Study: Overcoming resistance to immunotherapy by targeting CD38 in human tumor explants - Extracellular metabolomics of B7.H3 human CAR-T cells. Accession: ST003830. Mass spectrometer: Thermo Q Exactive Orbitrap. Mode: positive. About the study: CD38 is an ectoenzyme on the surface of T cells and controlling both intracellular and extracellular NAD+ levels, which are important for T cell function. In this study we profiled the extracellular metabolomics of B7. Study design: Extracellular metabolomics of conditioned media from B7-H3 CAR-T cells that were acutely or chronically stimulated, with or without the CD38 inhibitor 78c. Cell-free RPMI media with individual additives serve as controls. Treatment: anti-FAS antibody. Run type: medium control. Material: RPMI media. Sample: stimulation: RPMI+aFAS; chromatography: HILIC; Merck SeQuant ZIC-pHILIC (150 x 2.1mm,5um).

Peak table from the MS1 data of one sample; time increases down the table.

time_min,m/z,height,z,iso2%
8.93,280.092,7.2e5,-,-
8.93,308.115,5.0e5,-,-
8.95,104.112,2.6e6,-,-
8.95,263.146,1.5e6,-,-
8.95,184.097,1.5e6,-,-
8.95,220.118,1.3e6,-,-
8.95,118.066,6.7e5,-,-
8.95,272.113,4.6e5,-,-
8.97,196.064,2.5e6,-,-
8.97,582.273,1.2e6,-,-
8.97,104.113,1.2e6,-,-
8.97,166.098,9.2e5,-,-
8.97,215.103,8.5e5,-,-
8.97,156.099,6.1e5,-,-
8.97,453.161,4.6e5,-,-
8.98,174.076,2.4e6,-,-
8.98,132.025,2.2e6,-,-
8.98,320.115,1.9e6,-,-
8.98,179.037,8.6e5,-,-
8.98,280.043,7.9e5,-,-
8.98,160.043,5.4e5,-,-
8.98,268.111,3.4e5,-,-
9.00,230.102,6.9e5,-,-
9.00,319.118,6.0e5,-,-
9.00,197.092,4.5e5,-,-
9.00,96.044,3.8e5,-,-
9.02,500.179,2.6e6,-,-
9.02,369.088,9.4e5,-,-
9.02,190.108,8.4e5,-,-
9.02,216.087,7.7e5,-,-
9.02,232.118,7.3e5,-,-
9.02,216.123,6.5e5,-,-
9.02,149.071,6.5e5,-,-
9.02,220.108,5.2e5,-,-
9.02,278.124,4.7e5,-,-
9.02,583.276,3.8e5,-,-
9.02,92.059,3.4e5,-,-
9.04,185.092,1.1e6,-,-
9.04,296.098,1.0e6,-,-
9.04,150.058,7.2e5,-,-
9.04,163.080,7.1e5,-,-
9.04,499.183,5.9e5,-,-
9.04,335.013,5.1e5,-,-
9.04,131.082,4.0e5,-,-
9.04,119.045,3.3e5,-,-
9.04,202.083,3.2e5,-,-
9.06,377.086,2.0e6,-,-
9.06,372.131,2.0e6,1,-
9.06,758.218,1.3e6,-,-
9.06,230.096,7.2e5,-,-
9.06,419.081,7.0e5,-,-
9.06,239.017,6.8e5,-,-
9.06,282.041,4.7e5,-,-
9.06,203.103,3.6e5,-,-
9.06,393.061,3.0e5,-,-
9.06,153.066,2.6e5,-,-
9.08,229.130,3.1e6,1,-
9.08,273.108,3.0e6,-,-
9.08,759.215,2.3e6,1,-
9.08,148.043,2.1e6,-,-
9.08,406.080,1.8e6,-,-
9.08,91.058,1.5e6,-,-
9.08,172.097,1.1e6,-,-
9.08,458.168,1.0e6,-,-
9.08,571.166,7.1e5,-,-
9.08,382.152,7.1e5,-,-
9.08,371.135,6.9e5,-,-
9.08,218.103,5.7e5,-,-
9.08,675.139,5.6e5,-,-
9.08,225.087,5.1e5,-,-
9.08,222.097,4.7e5,-,-
9.08,555.223,4.4e5,-,-
9.08,265.057,4.4e5,-,-
9.08,487.090,4.1e5,-,-
9.08,228.087,3.9e5,-,-
9.08,548.200,3.9e5,-,-
9.08,497.179,3.8e5,-,-
9.08,409.113,3.4e5,-,-
9.08,138.055,2.8e5,-,-
9.08,189.087,2.6e5,-,-
9.10,302.071,2.2e6,-,-
9.10,163.060,1.4e6,-,-
9.10,184.108,1.3e6,-,-
9.10,188.067,8.5e5,-,-
9.10,469.080,7.1e5,-,-
9.10,578.155,6.8e5,-,-
9.10,323.000,5.7e5,-,-
9.10,167.049,3.3e5,-,-
9.10,580.155,3.1e5,-,-
9.12,234.077,2.7e6,1,-
9.12,114.091,2.4e6,-,-
9.12,319.039,2.3e6,-,-
9.12,145.050,2.2e6,-,-
9.12,127.039,1.7e6,-,-
9.12,244.079,1.7e6,-,-
9.12,301.075,7.7e5,-,-
9.12,449.061,7.4e5,-,-
9.12,383.116,6.2e5,-,-
9.12,281.030,6.1e5,-,-
9.12,194.118,6.0e5,-,-
